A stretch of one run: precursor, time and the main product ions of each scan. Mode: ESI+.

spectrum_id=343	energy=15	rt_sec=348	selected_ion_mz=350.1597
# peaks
1) 129.0704|533
2) 132.0539|333
3) 137.0207|413
4) 137.0591|306
5) 140.0732|559
6) 144.9788|320
7) 146.0480|426
8) 150.1351|519
9) 155.0825|360
10) 159.0549|280
11) 162.0131|280
12) 165.0701|333
13) 174.0142|559
14) 190.0627|346
15) 210.8355|426
16) 214.0820|320
17) 215.0147|266
18) 215.9676|519
19) 229.1017|440
20) 231.1086|999
21) 231.8033|333
22) 253.1944|333
23) 271.1726|280
24) 289.0775|466
25) 293.2255|333
26) 301.2669|280
27) 316.1517|266
28) 323.1402|320
END

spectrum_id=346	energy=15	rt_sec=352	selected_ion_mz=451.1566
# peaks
1) 113.0594|421
2) 121.1030|445
3) 133.0794|421
4) 175.1166|433
5) 178.0882|361
6) 185.9423|433
7) 201.0551|385
8) 205.0538|313
9) 214.1084|470
10) 214.1846|349
11) 229.0680|409
12) 258.1618|325
13) 274.1441|662
14) 275.1593|409
15) 276.1613|476
16) 277.1214|409
17) 277.1368|999
18) 277.1885|505
19) 278.1575|590
20) 279.1581|770
21) 279.1934|471
22) 295.0705|337
23) 315.1323|505
24) 337.0771|409
25) 381.1096|469
26) 413.2696|378
27) 416.2072|325
28) 435.2039|470
END

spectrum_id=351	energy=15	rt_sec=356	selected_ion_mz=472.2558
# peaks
1) 121.1054|127
2) 160.1208|101
3) 171.0824|105
4) 171.1199|105
5) 181.0477|127
6) 183.0687|124
7) 189.9876|111
8) 197.0276|105
9) 198.0203|153
10) 209.1168|167
11) 242.0249|98
12) 253.1074|108
13) 257.0898|118
14) 282.1474|101
15) 294.0240|127
16) 296.1012|157
17) 296.1284|271
18) 296.1531|140
19) 297.1664|999
20) 298.1678|180
21) 298.1758|158
22) 299.0897|144
23) 299.2069|108
24) 300.1544|392
25) 309.1591|127
26) 321.8736|242
27) 434.1541|105
28) 460.2396|137
END

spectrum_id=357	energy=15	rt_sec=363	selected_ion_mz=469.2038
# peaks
1) 112.8701|42
2) 119.0520|41
3) 123.0777|50
4) 137.0966|102
5) 142.9363|47
6) 153.0917|50
7) 161.0598|40
8) 164.0722|41
9) 165.0914|622
10) 180.1026|72
11) 225.1246|44
12) 228.0813|52
13) 247.0062|46
14) 261.1536|82
15) 280.1055|51
16) 285.1642|47
17) 292.1620|40
18) 293.1711|999
19) 294.1706|160
20) 294.1807|45
21) 295.1826|50
22) 296.1217|109
23) 296.1296|47
24) 297.1282|60
25) 297.1700|42
26) 309.1662|52
27) 345.1787|147
28) 345.1859|144
END

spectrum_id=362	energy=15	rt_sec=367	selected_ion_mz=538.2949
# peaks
1) 104.0512|29
2) 148.1620|29
3) 237.1272|27
4) 251.8328|35
5) 253.1757|32
6) 274.0838|27
7) 277.0232|37
8) 278.0430|45
9) 288.0366|44
10) 313.1455|50
11) 322.0876|36
12) 325.0542|48
13) 341.1576|28
14) 362.1958|45
15) 363.1244|37
16) 364.1258|29
17) 364.1818|34
18) 365.1399|42
19) 393.0948|33
20) 399.1074|44
21) 415.4186|29
22) 422.7751|33
23) 453.0900|48
24) 493.1696|39
25) 495.1889|29
26) 514.6222|52
27) 523.6581|43
28) 538.2922|999
END

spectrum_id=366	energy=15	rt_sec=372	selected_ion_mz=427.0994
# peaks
1) 108.0429|121
2) 116.0529|128
3) 119.0844|219
4) 122.0568|108
5) 147.1188|168
6) 191.1791|118
7) 197.1302|121
8) 209.1340|168
9) 240.1136|131
10) 244.2036|235
11) 253.1385|242
12) 253.1780|114
13) 254.1795|111
14) 255.1566|999
15) 265.0233|111
16) 269.1071|114
17) 271.1938|168
18) 271.8215|121
19) 283.1654|114
20) 343.0862|118
21) 348.1817|135
22) 370.0679|168
23) 383.1562|111
24) 386.6870|108
25) 387.2158|108
26) 398.8851|131
27) 400.1925|138
28) 412.1252|131
END

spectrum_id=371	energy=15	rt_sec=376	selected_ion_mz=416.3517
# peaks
1) 105.0712|649
2) 109.0996|553
3) 119.0867|350
4) 121.1030|538
5) 124.0394|606
6) 125.0626|555
7) 130.0646|598
8) 135.0786|495
9) 139.1342|325
10) 168.1068|427
11) 185.0250|367
12) 186.0973|299
13) 187.1465|530
14) 205.1420|290
15) 205.1610|674
16) 209.1320|282
17) 231.1143|769
18) 232.0954|419
19) 239.1470|308
20) 241.0881|487
21) 242.1888|299
22) 267.1281|322
23) 291.1325|299
24) 298.1543|444
25) 335.8426|342
26) 400.2597|333
27) 416.3459|999
28) 416.3577|530
END

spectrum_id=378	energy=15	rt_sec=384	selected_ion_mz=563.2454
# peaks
1) 138.0547|763
2) 177.1245|365
3) 207.1059|376
4) 213.1628|398
5) 229.0225|526
6) 303.1043|494
7) 323.1302|387
8) 327.1613|440
9) 340.2090|430
10) 342.0778|354
11) 352.1505|473
12) 371.1744|440
13) 386.2903|730
14) 387.2029|417
15) 387.2134|370
16) 387.9239|623
17) 389.1705|862
18) 389.1916|427
19) 389.2264|419
20) 390.2387|365
21) 391.2089|999
22) 401.1933|398
23) 429.1608|408
24) 468.3144|430
25) 498.1707|526
26) 504.2526|596
27) 523.0666|580
28) 563.2399|913
END

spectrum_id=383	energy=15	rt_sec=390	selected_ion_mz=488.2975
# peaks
1) 117.0678|164
2) 123.0428|178
3) 141.0672|171
4) 141.0712|267
5) 143.0872|207
6) 164.0862|160
7) 169.0625|210
8) 173.0941|164
9) 184.1279|160
10) 199.0365|210
11) 199.1354|416
12) 220.1339|192
13) 227.0918|178
14) 229.0844|765
15) 273.1411|182
16) 275.1514|160
17) 295.1394|160
18) 311.1226|182
19) 311.1439|164
20) 311.2184|561
21) 312.2266|173
22) 312.9984|192
23) 313.1077|549
24) 313.1531|233
25) 314.1762|432
26) 360.2161|155
27) 434.2030|160
28) 488.2932|999
END

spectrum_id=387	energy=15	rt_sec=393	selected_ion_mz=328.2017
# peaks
1) 105.0717|999
2) 108.0905|330
3) 109.0653|307
4) 120.0509|330
5) 121.0309|300
6) 132.0899|930
7) 132.9049|353
8) 135.1143|261
9) 144.0832|284
10) 145.9763|338
11) 165.0934|346
12) 166.0959|292
13) 170.0720|261
14) 171.1161|269
15) 173.9703|284
16) 183.1003|492
17) 187.0765|292
18) 195.0795|476
19) 203.9624|261
20) 211.1473|298
21) 213.1240|277
22) 251.1400|277
23) 253.1942|708
24) 284.1275|384
25) 288.1023|315
26) 293.1501|277
27) 313.2126|469
28) 321.6516|699
END

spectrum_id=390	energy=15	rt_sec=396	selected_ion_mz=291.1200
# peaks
1) 105.0694|491
2) 107.0486|436
3) 121.0643|238
4) 124.9902|230
5) 128.0652|491
6) 133.0639|277
7) 136.0890|261
8) 136.1267|222
9) 137.0636|999
10) 153.0246|333
11) 158.1029|547
12) 159.1167|230
13) 175.0732|341
14) 177.0947|602
15) 179.0851|452
16) 183.1170|365
17) 188.9715|571
18) 194.1072|285
19) 205.0862|594
20) 209.0787|436
21) 213.1615|325
22) 218.0860|261
23) 221.0297|230
24) 221.0593|270
25) 251.0705|230
26) 255.2137|317
27) 271.9555|388
28) 272.2091|404
END

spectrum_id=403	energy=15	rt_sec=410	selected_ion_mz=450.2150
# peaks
1) 180.0524|31
2) 195.9415|34
3) 241.2342|35
4) 275.1623|999
5) 276.1652|186
6) 277.1767|451
7) 413.2643|72
8) 433.1309|36
END

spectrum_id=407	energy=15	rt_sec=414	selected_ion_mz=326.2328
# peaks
1) 111.0006|322
2) 112.9952|505
3) 128.0626|526
4) 133.1020|612
5) 135.0569|494
6) 145.1053|763
7) 148.0568|322
8) 149.1346|387
9) 159.8692|365
10) 163.0746|333
11) 163.9611|419
12) 168.9354|579
13) 169.0806|849
14) 173.0979|354
15) 175.0788|398
16) 195.1173|333
17) 209.8736|999
18) 230.1254|333
19) 233.0856|473
20) 239.0381|419
21) 246.8738|559
22) 249.1241|333
23) 250.0537|559
24) 262.1797|376
25) 263.1635|333
26) 267.1548|365
27) 270.1819|419
28) 314.9850|483
END

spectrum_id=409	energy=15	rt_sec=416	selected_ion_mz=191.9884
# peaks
1) 107.0478|140
2) 110.0732|258
3) 111.0002|999
4) 112.9983|148
5) 115.0523|211
6) 129.9339|421
7) 131.0482|125
8) 138.0688|125
9) 139.0567|156
10) 150.0509|273
11) 152.0651|195
12) 152.0744|140
13) 157.1262|265
14) 158.0780|172
15) 165.0697|593
16) 166.0810|211
17) 168.0600|140
18) 179.0808|297
19) 190.0777|195
END

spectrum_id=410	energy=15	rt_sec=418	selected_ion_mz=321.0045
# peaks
1) 109.1040|240
2) 127.0074|219
3) 134.0640|288
4) 137.0739|219
5) 143.8761|332
6) 145.0667|334
7) 149.0951|290
8) 149.0994|999
9) 156.0776|242
10) 160.9907|622
11) 162.0420|230
12) 181.1045|334
13) 184.8889|253
14) 189.2380|242
15) 193.1032|564
16) 197.0926|403
17) 197.1540|288
18) 209.9463|265
19) 214.1685|230
20) 218.0622|449
21) 223.0971|230
22) 224.1275|346
23) 227.0344|242
24) 255.0862|334
25) 265.0563|380
26) 271.0861|288
27) 303.1294|426
28) 306.0808|230
END

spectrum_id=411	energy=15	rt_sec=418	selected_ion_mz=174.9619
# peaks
1) 117.0686|630
2) 119.0163|760
3) 132.0877|760
4) 136.0196|500
5) 136.9653|999
6) 139.0310|565
7) 145.0791|565
8) 151.1975|413
END

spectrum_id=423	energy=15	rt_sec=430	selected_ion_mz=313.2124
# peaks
1) 108.9074|999
2) 109.0995|407
3) 113.0568|321
4) 128.0638|493
5) 131.0497|691
6) 131.0848|312
7) 141.0722|333
8) 148.1205|419
9) 159.0801|419
10) 168.0857|321
11) 171.1169|308
12) 175.1139|481
13) 177.1662|493
14) 181.1371|296
15) 182.1061|321
16) 184.0757|308
17) 186.0379|506
18) 187.0163|592
19) 202.1384|382
20) 210.1313|493
21) 213.1601|284
22) 225.0925|567
23) 231.8593|358
24) 236.9998|370
25) 240.0641|481
26) 266.0950|395
27) 299.2353|542
28) 311.1882|284
END

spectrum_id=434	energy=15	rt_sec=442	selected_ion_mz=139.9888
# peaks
1) 100.9556|999
END

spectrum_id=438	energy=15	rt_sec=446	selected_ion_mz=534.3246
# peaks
1) 112.9950|571
2) 115.9683|808
3) 139.1149|714
4) 143.0862|595
5) 143.9873|856
6) 162.8871|666
7) 184.8887|639
8) 188.1032|476
9) 190.9977|618
10) 195.9132|618
11) 207.0743|999
12) 208.9454|808
13) 264.9143|666
14) 299.2219|618
15) 305.1182|500
16) 357.2150|571
17) 358.9458|547
18) 359.2170|500
19) 360.2536|595
20) 360.9631|714
21) 362.1472|547
22) 423.0344|785
23) 426.0833|642
24) 427.2841|666
25) 427.6863|523
26) 472.2861|714
27) 515.2955|571
28) 534.3235|904
END

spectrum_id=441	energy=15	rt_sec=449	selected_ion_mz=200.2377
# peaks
1) 100.9554|416
2) 105.0710|812
3) 107.0863|541
4) 117.0739|999
5) 118.9778|333
6) 126.9100|312
7) 128.0598|728
8) 132.9981|437
9) 133.0612|583
10) 142.0627|333
11) 147.1160|541
12) 161.1332|458
13) 186.1367|395
14) 200.2346|673
END

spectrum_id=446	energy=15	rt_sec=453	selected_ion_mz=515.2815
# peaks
1) 133.0679|403
2) 162.9949|365
3) 175.0992|480
4) 176.0402|442
5) 184.8826|442
6) 186.0184|403
7) 219.8415|615
8) 223.0914|941
9) 228.0986|634
10) 229.1018|500
11) 229.7740|672
12) 252.0550|500
13) 254.0645|403
14) 285.9157|826
15) 298.3119|365
16) 303.3418|384
17) 317.0801|423
18) 324.7286|365
19) 338.1421|384
20) 338.2385|423
21) 340.2518|569
22) 340.2863|365
23) 340.7451|672
24) 341.1620|403
25) 341.2067|807
26) 412.3788|941
27) 413.0565|519
28) 427.1125|999
END

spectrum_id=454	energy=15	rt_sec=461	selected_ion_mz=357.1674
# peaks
1) 121.1011|326
2) 130.0482|999
3) 177.1657|369
4) 217.0997|304
5) 226.2154|543
6) 237.0091|543
7) 285.1464|500
8) 316.0830|434
9) 357.1701|500
END

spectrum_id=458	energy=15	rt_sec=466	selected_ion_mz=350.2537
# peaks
1) 115.0932|639
2) 116.0978|799
3) 116.9495|300
4) 121.0765|300
5) 133.1017|539
6) 151.8952|999
7) 162.8760|579
8) 165.0304|380
9) 177.0549|420
10) 179.0696|380
11) 186.9115|440
12) 190.8329|300
13) 202.1046|539
14) 230.1444|679
15) 233.9302|280
16) 243.1443|619
17) 257.0491|380
18) 263.0579|380
19) 274.0521|420
20) 311.1972|320
21) 315.0923|300
22) 350.2522|340
END

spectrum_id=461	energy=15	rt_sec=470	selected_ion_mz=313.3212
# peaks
1) 116.0633|589
2) 154.0675|743
3) 204.9005|819
4) 212.0319|538
5) 215.2393|409
6) 230.8899|359
7) 234.0172|640
8) 253.1292|487
9) 255.1588|640
10) 272.1151|640
11) 275.1337|435
12) 275.8569|666
13) 278.8268|666
14) 284.0827|999
15) 287.1115|538
16) 313.3195|768
END

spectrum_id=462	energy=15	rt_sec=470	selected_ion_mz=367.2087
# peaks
1) 165.0583|421
2) 165.8722|999
3) 184.8870|394
4) 186.9151|631
5) 198.1376|500
6) 267.1772|710
7) 297.8796|789
8) 331.2461|421
END

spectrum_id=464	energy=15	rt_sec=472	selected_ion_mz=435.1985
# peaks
1) 117.8588|999
2) 140.9602|682
3) 145.0424|707
4) 147.0579|362
5) 148.9011|366
6) 191.0910|366
7) 196.1381|341
8) 200.8598|386
9) 207.1171|414
10) 221.2539|390
11) 232.0194|366
12) 252.1467|414
13) 259.8134|487
14) 288.0064|439
15) 297.1865|560
16) 302.9271|682
17) 315.0821|609
18) 334.0615|609
19) 357.3721|755
20) 363.2464|634
21) 373.0122|536
22) 375.7506|390
23) 377.3004|512
24) 383.3090|390
25) 386.2338|755
END

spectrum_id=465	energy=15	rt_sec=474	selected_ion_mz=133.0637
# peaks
1) 110.3598|823
2) 118.0421|999
END

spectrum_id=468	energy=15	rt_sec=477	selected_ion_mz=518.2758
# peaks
1) 128.9539|140
2) 131.0064|145
3) 156.8269|118
4) 171.0595|140
5) 184.8914|193
6) 187.1202|107
7) 195.7724|172
8) 212.7674|113
9) 255.7104|118
10) 261.9101|118
11) 286.8281|161
12) 342.6655|102
13) 343.2602|107
14) 351.4339|134
15) 353.3494|145
16) 358.7678|107
17) 365.2773|129
18) 366.8018|140
19) 372.7762|156
20) 395.8148|150
21) 411.7384|301
22) 412.2213|113
23) 438.1263|166
24) 441.1768|134
25) 451.8055|199
26) 474.9683|140
27) 491.0345|140
28) 518.2780|999
END

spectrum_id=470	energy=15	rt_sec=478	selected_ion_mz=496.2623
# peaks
1) 104.1050|127
2) 111.0812|209
3) 121.1029|261
4) 154.9719|291
5) 184.0773|218
6) 224.8802|209
7) 231.7924|164
8) 241.8823|318
9) 258.1075|182
10) 267.7363|999
11) 302.8875|154
12) 313.0794|236
13) 313.8648|191
14) 318.2023|154
15) 319.2207|136
16) 319.8051|164
17) 321.2373|254
18) 321.2741|327
19) 324.3144|272
20) 355.8017|164
21) 375.0156|245
22) 375.7481|191
23) 380.7672|173
24) 455.3148|136
25) 458.0678|173
END

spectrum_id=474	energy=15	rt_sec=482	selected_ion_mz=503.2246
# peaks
1) 105.0694|239
2) 143.0803|118
3) 148.0053|119
4) 162.9876|226
5) 168.8963|412
6) 191.0250|153
7) 199.0230|133
8) 209.9463|126
9) 212.9991|179
10) 222.9083|140
11) 231.7793|126
12) 235.7823|153
13) 245.0427|166
14) 249.0798|219
15) 255.2303|226
16) 293.0128|120
17) 308.1279|179
18) 320.8095|173
19) 327.1915|999
20) 328.2002|173
21) 329.1979|232
22) 330.1828|153
23) 330.1985|213
24) 344.8492|193
25) 359.1176|120
26) 382.1414|199
27) 389.2247|206
28) 466.7878|658
END

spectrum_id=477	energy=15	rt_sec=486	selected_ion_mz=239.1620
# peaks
1) 110.1040|612
2) 120.8327|548
3) 144.0844|516
4) 152.0528|483
5) 169.9564|516
6) 189.8016|483
7) 201.0660|999
END

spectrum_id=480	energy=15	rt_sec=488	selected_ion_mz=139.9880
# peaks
1) 128.0643|999
END

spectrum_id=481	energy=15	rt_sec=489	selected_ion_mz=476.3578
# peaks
1) 121.0644|285
2) 123.0831|500
3) 131.9089|714
4) 139.0792|339
5) 184.8870|999
6) 185.1089|410
7) 185.1191|606
8) 201.1136|892
9) 215.1270|227
10) 215.1325|326
11) 217.1018|553
12) 218.1444|268
13) 238.8249|392
14) 241.1007|464
15) 272.8139|428
16) 305.1094|357
17) 309.0680|339
18) 311.1678|303
19) 323.7686|268
20) 337.1046|392
21) 353.1216|446
22) 364.2981|268
23) 374.2271|268
24) 379.2485|375
25) 399.2643|375
26) 421.2216|268
27) 459.2676|464
END

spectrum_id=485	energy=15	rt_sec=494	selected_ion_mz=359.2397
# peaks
1) 145.0987|8
2) 154.9524|15
3) 169.0189|9
4) 180.0210|7
5) 185.8858|10
6) 187.1496|10
7) 223.8328|11
8) 249.1521|7
9) 265.8327|10
10) 274.0773|15
11) 277.8290|7
12) 278.0003|9
13) 283.1598|14
14) 301.0574|13
15) 304.1066|18
16) 314.1560|9
17) 341.2103|9
18) 354.7121|15
19) 357.6655|7
20) 359.2410|999
END

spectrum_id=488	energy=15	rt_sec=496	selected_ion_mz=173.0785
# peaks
1) 108.0682|283
2) 131.0720|339
3) 132.0547|603
4) 159.1046|999
END

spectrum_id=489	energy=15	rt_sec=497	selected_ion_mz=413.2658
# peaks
1) 100.9688|500
2) 112.9729|441
3) 166.0261|411
4) 170.1005|705
5) 176.2035|646
6) 195.1370|823
7) 237.1132|500
8) 256.2141|705
9) 257.8193|676
10) 273.1063|500
11) 281.9624|793
12) 291.2392|705
13) 295.2664|588
14) 312.2871|793
15) 345.7663|705
16) 372.1390|735
17) 372.1587|441
18) 373.1169|470
19) 374.0836|441
20) 413.2617|999
END

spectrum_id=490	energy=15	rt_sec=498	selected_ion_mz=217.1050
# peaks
1) 105.0694|400
2) 116.1086|999
3) 127.0557|309
4) 141.0717|472
5) 161.1356|272
6) 172.1152|363
7) 190.0667|381
END

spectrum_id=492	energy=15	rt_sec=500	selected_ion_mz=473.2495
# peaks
1) 117.8498|500
2) 118.9183|939
3) 132.1125|659
4) 165.0887|300
5) 185.1615|380
6) 199.0242|999
7) 200.0245|360
8) 225.1591|440
9) 242.1298|380
10) 277.1592|340
11) 283.2637|460
12) 289.1639|799
13) 297.8619|539
14) 304.8433|699
15) 310.1906|619
16) 310.7582|340
17) 311.1855|320
18) 326.8317|340
19) 343.2076|360
20) 370.1497|320
21) 378.3115|460
22) 381.8481|500
23) 413.2020|500
24) 414.1817|400
25) 422.3028|300
26) 431.2852|300
27) 447.1710|420
28) 459.1071|699
END

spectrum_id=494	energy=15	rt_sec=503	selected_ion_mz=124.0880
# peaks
1) 117.9129|425
2) 124.0908|999
END

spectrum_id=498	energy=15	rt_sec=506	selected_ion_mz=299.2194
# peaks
1) 102.9573|678
2) 115.0527|714
3) 124.9602|714
4) 128.1062|999
5) 135.1110|785
6) 159.1157|713
7) 174.0220|708
8) 183.0210|678
9) 186.8807|500
10) 198.8949|749
11) 217.8878|963
12) 241.1279|535
13) 284.0574|535
END

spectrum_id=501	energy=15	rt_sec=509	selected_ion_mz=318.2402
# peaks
1) 121.0509|779
2) 131.0745|439
3) 180.1204|390
4) 189.1676|463
5) 195.0531|926
6) 205.0882|634
7) 205.1098|463
8) 207.1478|926
9) 222.8677|341
10) 257.8279|366
11) 275.2037|511
12) 302.1096|366
13) 302.2052|366
14) 318.2378|999
END

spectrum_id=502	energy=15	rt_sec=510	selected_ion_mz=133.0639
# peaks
1) 105.0628|724
2) 106.0579|772
3) 133.0636|999
END

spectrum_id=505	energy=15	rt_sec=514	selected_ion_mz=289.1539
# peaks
1) 165.0363|875
2) 166.9687|625
3) 180.8517|875
4) 206.2506|666
5) 236.7873|999
6) 249.0455|666
7) 250.1849|999
END

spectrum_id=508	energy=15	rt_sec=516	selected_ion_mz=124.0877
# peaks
1) 102.0030|956
2) 104.1309|999
3) 113.2853|652
END

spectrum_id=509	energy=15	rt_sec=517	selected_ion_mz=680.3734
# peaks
1) 104.9889|193
2) 155.9777|203
3) 217.0059|274
4) 224.0325|206
5) 229.2144|460
6) 233.9036|274
7) 291.2317|225
8) 303.1364|215
9) 308.7883|215
10) 346.7817|333
11) 360.9967|245
12) 379.8436|215
13) 424.2267|372
14) 455.7479|206
15) 481.2321|206
16) 498.7436|196
17) 542.6072|304
18) 566.6213|225
19) 569.3141|215
20) 600.6736|245
21) 613.3464|372
22) 614.3297|225
23) 616.9082|448
24) 638.4276|264
25) 639.3416|225
26) 646.3854|255
27) 659.7226|999
28) 665.3531|431
END

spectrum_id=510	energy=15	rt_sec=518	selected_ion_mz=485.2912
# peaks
1) 121.1363|98
2) 135.0808|117
3) 161.8124|63
4) 168.8960|75
5) 185.0822|46
6) 240.0312|61
7) 251.0527|40
8) 271.1552|40
9) 284.8213|52
10) 286.8422|40
11) 305.1603|46
12) 311.1159|31
13) 334.1998|31
14) 376.1566|34
15) 410.9333|999
16) 410.9627|38
17) 411.0159|36
18) 420.2328|31
19) 421.2317|38
20) 427.1131|40
21) 456.2383|67
22) 457.7570|31
23) 485.2939|56
END

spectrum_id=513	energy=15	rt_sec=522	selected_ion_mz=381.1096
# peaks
1) 134.9414|483
2) 144.9946|870
3) 148.1223|574
4) 164.9239|999
5) 184.8899|548
6) 186.9090|483
7) 188.1163|612
8) 211.0325|483
9) 213.0590|967
10) 242.1209|516
11) 246.1872|774
12) 315.1015|612
13) 315.1905|580
14) 318.3257|580
15) 342.9323|838
END

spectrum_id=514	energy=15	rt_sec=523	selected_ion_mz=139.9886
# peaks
1) 140.0741|999
END

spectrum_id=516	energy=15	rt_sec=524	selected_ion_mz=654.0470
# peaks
1) 141.0422|288
2) 255.8724|42
3) 290.1468|34
4) 314.8344|42
5) 395.8133|37
6) 418.8210|36
7) 435.2576|71
8) 463.3001|39
9) 479.5664|107
10) 481.3219|38
11) 494.7179|55
12) 498.6738|35
13) 539.6375|40
14) 554.0858|39
15) 567.3033|33
16) 574.8994|51
17) 577.3792|57
18) 590.9962|31
19) 592.3221|75
20) 605.7885|42
21) 610.0229|43
22) 610.6971|44
23) 611.3162|52
24) 625.0298|36
25) 630.0217|36
26) 631.0253|32
27) 650.0977|36
28) 654.0451|999
END

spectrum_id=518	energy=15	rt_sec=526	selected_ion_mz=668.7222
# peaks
1) 225.1230|319
2) 271.1556|330
3) 337.1049|361
4) 347.2886|425
5) 356.1500|255
6) 366.8629|308
7) 368.9055|319
8) 414.7791|276
9) 462.5537|404
10) 498.9778|404
11) 507.3095|457
12) 516.2910|999
13) 569.2614|351
14) 573.8176|659
15) 577.8166|340
16) 580.6753|733
17) 595.3317|351
18) 601.0100|489
19) 612.3200|297
20) 624.7049|361
21) 625.0302|553
22) 636.8242|287
23) 638.3760|308
24) 639.8726|468
25) 644.3582|308
26) 648.7062|297
27) 649.3563|297
28) 650.0502|266
END

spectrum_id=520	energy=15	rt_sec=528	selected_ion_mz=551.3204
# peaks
1) 112.0526|7
2) 135.0821|8
3) 139.0758|7
4) 155.0679|8
5) 173.0981|8
6) 227.1263|8
7) 315.1810|16
8) 407.1994|8
9) 420.2071|12
10) 424.3091|7
11) 427.2247|8
12) 433.2433|8
13) 437.2228|10
14) 441.0863|8
15) 450.2319|19
16) 451.2332|9
17) 452.2351|14
18) 460.4290|10
19) 463.2198|7
20) 465.2543|8
21) 465.9663|8
22) 483.4508|12
23) 507.2820|12
24) 528.9963|11
25) 529.7929|7
26) 542.6677|9
27) 547.7657|9
28) 551.3181|999
END

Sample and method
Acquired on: Waters SYNAPT G2-S
